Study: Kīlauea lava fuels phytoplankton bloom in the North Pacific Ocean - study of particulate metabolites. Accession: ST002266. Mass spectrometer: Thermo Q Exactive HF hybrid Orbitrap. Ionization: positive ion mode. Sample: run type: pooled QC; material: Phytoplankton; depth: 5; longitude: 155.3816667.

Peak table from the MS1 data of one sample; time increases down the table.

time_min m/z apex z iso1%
10.36 343.1541 3.8e4 - -
10.36 225.0150 3.6e4 - -
10.37 102.0917 7.8e4 - -
10.37 131.0350 6.0e4 - -
10.37 242.2842 4.3e4 - -
10.38 169.0088 6.2e4 - -
10.38 111.5379 5.2e4 - -
10.38 129.5358 4.5e4 - -
10.38 94.5461 2.2e5 - -
10.38 125.0454 5.0e4 - -
10.39 156.9907 4.6e5 - -
10.39 293.1747 1.1e5 1 22
10.39 184.0303 1.0e5 - -
10.39 306.2477 4.0e4 - -
10.39 301.2162 4.4e4 - -
10.40 90.0088 5.3e4 - -
10.40 131.0350 6.8e4 - -
10.41 271.2268 1.1e5 - -
10.41 266.8843 6.9e4 - -
10.41 200.9910 4.9e4 - -
10.42 94.5461 1.9e5 - -
10.42 133.0330 3.7e4 - -
10.43 123.5475 4.6e4 - -
10.43 111.5379 4.0e4 - -
10.44 209.0768 8.9e4 - -
10.44 292.9593 5.3e4 - -
10.45 111.5379 4.2e4 - -
10.46 293.9304 3.9e4 - -
10.46 101.0602 3.7e4 - -
10.46 99.0141 4.5e4 - -
10.47 200.0126 4.5e4 - -
10.47 169.0088 6.2e4 - -
10.47 130.1592 3.8e4 - -
10.48 94.5464 1.5e5 - -
10.48 90.0088 4.1e4 - -
10.48 249.1850 1.8e5 1 16
10.48 102.0917 7.1e4 - -
10.49 103.0344 4.4e4 - -
10.49 190.9826 4.2e4 - -
10.49 112.5199 4.0e4 - -
10.49 200.9912 4.0e4 - -
10.49 287.3968 3.6e4 - -
10.50 242.2843 3.0e5 1 18
10.50 188.5634 1.5e5 - -
10.50 399.1228 3.9e4 - -
10.51 95.0496 1.2e5 - -
10.51 235.1693 4.7e5 1 16
10.51 321.2425 4.0e5 1 21
10.51 131.0350 4.5e4 - -
10.51 194.0595 3.6e4 - -
10.53 95.0496 1.1e5 - -
10.54 316.3212 4.8e4 - -
10.55 256.3000 3.6e4 - -
10.56 317.2113 6.3e4 - -
10.56 99.0141 4.1e4 - -
10.56 197.1173 3.4e4 - -
10.57 344.1047 3.8e4 - -
10.58 327.0781 4.4e5 1 19
10.58 95.0496 1.1e5 - -
10.58 94.5462 1.7e5 - -
10.59 326.1968 3.7e4 - -
10.61 169.0087 6.4e4 - -
10.62 113.5176 4.7e4 - -
10.62 111.0207 8.6e5 - -
10.62 94.5463 1.6e5 - -
10.62 111.5380 4.8e4 - -
10.63 131.0350 4.7e4 - -
10.63 316.3211 4.6e4 - -
10.63 321.2425 2.5e5 1 22
10.63 169.0086 5.3e4 - -
10.64 99.0141 3.8e4 - -
10.65 156.9906 2.8e5 - -
10.65 102.0257 5.6e4 - -
10.66 102.0425 5.8e4 - -
10.66 102.0262 5.2e4 - -
10.67 214.0036 4.1e4 - -
10.68 388.2119 6.6e4 - -
10.68 112.5198 3.8e4 - -
10.68 105.0339 8.6e4 - -
10.69 163.0754 5.5e5 1 10
10.69 343.1541 2.4e5 1 23
10.69 365.1361 1.9e5 1 21
10.69 95.0495 1.0e5 - -
10.69 190.9794 3.3e4 - -
10.70 360.1806 1.9e5 1 21
10.70 156.9907 2.9e5 - -
10.70 200.9911 4.4e4 - -
10.71 102.0917 7.7e4 - -
10.71 111.5373 4.2e4 - -
10.71 99.0141 4.0e4 - -
10.71 94.5462 1.7e5 - -
10.71 131.0351 5.2e4 - -
10.71 285.3996 3.7e4 - -
10.71 90.0088 3.5e4 - -
10.71 246.9544 3.4e4 - -
10.73 277.1800 5.8e4 - -
10.74 279.1592 2.4e5 1 23
10.74 188.5634 1.8e5 - -
10.74 95.0496 1.2e5 - -
10.74 205.0860 4.1e4 - -
10.75 156.9906 3.1e5 - -
10.75 94.5464 1.5e5 - -
10.75 99.0141 3.9e4 - -
10.76 336.3108 5.1e4 - -
10.76 187.1264 4.1e4 - -
10.76 111.0206 8.2e5 - -
10.76 475.2976 4.6e4 - -
10.77 156.9907 2.5e5 - -
10.79 275.2582 5.6e4 - -
10.79 111.0205 8.2e5 - -
10.80 111.5380 5.0e4 - -
10.81 156.9906 3.6e5 - -
10.81 188.5633 1.4e5 - -
10.81 287.3968 1.3e5 - -
10.81 285.3996 5.3e4 - -
10.81 227.9354 4.9e4 - -
10.81 99.0141 4.4e4 - -
10.82 95.0496 1.1e5 - -
10.82 224.9714 4.2e4 - -
10.83 129.5551 8.7e4 - -
10.83 268.8813 6.4e4 - -
10.83 169.0088 6.1e4 - -
10.83 90.0088 3.6e4 - -
10.85 326.2689 3.5e4 - -
10.86 156.9906 4.6e5 - -
10.86 188.5634 1.5e5 - -
10.86 254.9862 4.4e4 - -
10.86 246.9545 4.2e4 - -
10.86 324.3971 3.6e4 - -
10.87 270.9099 1.1e5 - -
10.87 198.0171 7.4e4 - -
10.87 222.5718 6.1e4 - -
10.87 303.8838 5.3e5 - -
10.87 228.9331 3.9e5 - -
10.87 156.9906 3.8e5 - -
10.87 535.8387 3.1e5 1 13
10.87 494.8119 2.8e5 1 15
10.87 94.5461 1.9e5 - -
10.87 170.4693 1.6e5 - -
10.87 190.9826 1.2e5 - -
10.87 508.8281 9.2e4 - -
10.87 287.3969 9.2e4 - -
10.87 302.8862 8.7e4 - -
10.87 531.8440 8.2e4 - -
10.87 533.8432 7.4e4 - -
10.87 102.0917 6.8e4 - -
10.87 304.3848 6.7e4 - -
10.87 541.7950 6.2e4 - -
10.87 492.8165 6.2e4 - -
10.87 490.8172 6.2e4 - -
10.87 275.8889 6.1e4 - -
10.87 611.7392 6.1e4 - -
10.87 244.9574 5.4e4 - -
10.87 345.8607 5.2e4 - -
10.87 227.9353 5.1e4 - -
10.87 212.4462 5.0e4 - -
10.87 360.8492 4.3e4 - -
10.87 512.8228 4.2e4 - -
10.87 322.3998 4.0e4 - -
10.87 185.9647 3.9e4 - -
10.87 112.5199 3.9e4 - -
10.87 536.8231 3.4e4 - -
10.88 389.1118 3.5e4 - -
10.88 181.0478 1.7e5 - -
10.89 102.0916 6.8e4 - -
10.89 169.0087 5.8e4 - -
10.91 103.9559 2.1e5 - -
10.91 131.0350 5.2e4 - -
10.91 228.2322 3.8e4 - -
10.92 95.0496 1.0e5 - -
10.92 102.0917 6.7e4 - -
10.92 419.8081 3.6e4 - -
10.92 156.9906 2.7e5 - -
10.93 199.9880 7.0e5 - -
10.93 99.0141 3.6e4 - -
10.94 222.5718 5.8e4 - -
10.94 131.0350 4.7e4 - -
10.94 232.1696 4.3e4 - -
10.94 90.0087 4.1e4 - -
10.94 173.9589 3.4e4 - -
10.95 95.0496 1.0e5 - -
10.95 102.0430 5.3e4 - -
10.95 102.0258 5.3e4 - -
10.96 111.0235 4.3e4 - -
10.96 222.5732 5.6e4 - -
10.96 131.0350 4.3e4 - -
10.96 397.0960 4.2e4 - -
10.97 91.0548 6.1e5 1 8
10.97 156.9907 2.7e5 - -
10.97 190.0499 2.2e5 1 13
10.97 103.0344 4.4e4 - -
10.97 330.1700 4.2e4 - -
10.97 358.2013 2.0e5 1 23
10.97 335.1254 1.8e5 1 20
10.97 205.0860 1.8e5 1 17
10.97 343.0966 5.8e4 - -
10.97 121.0286 5.5e4 - -
10.98 438.3792 6.9e4 - -
10.98 519.2195 4.5e4 - -
10.99 94.5461 1.6e5 - -
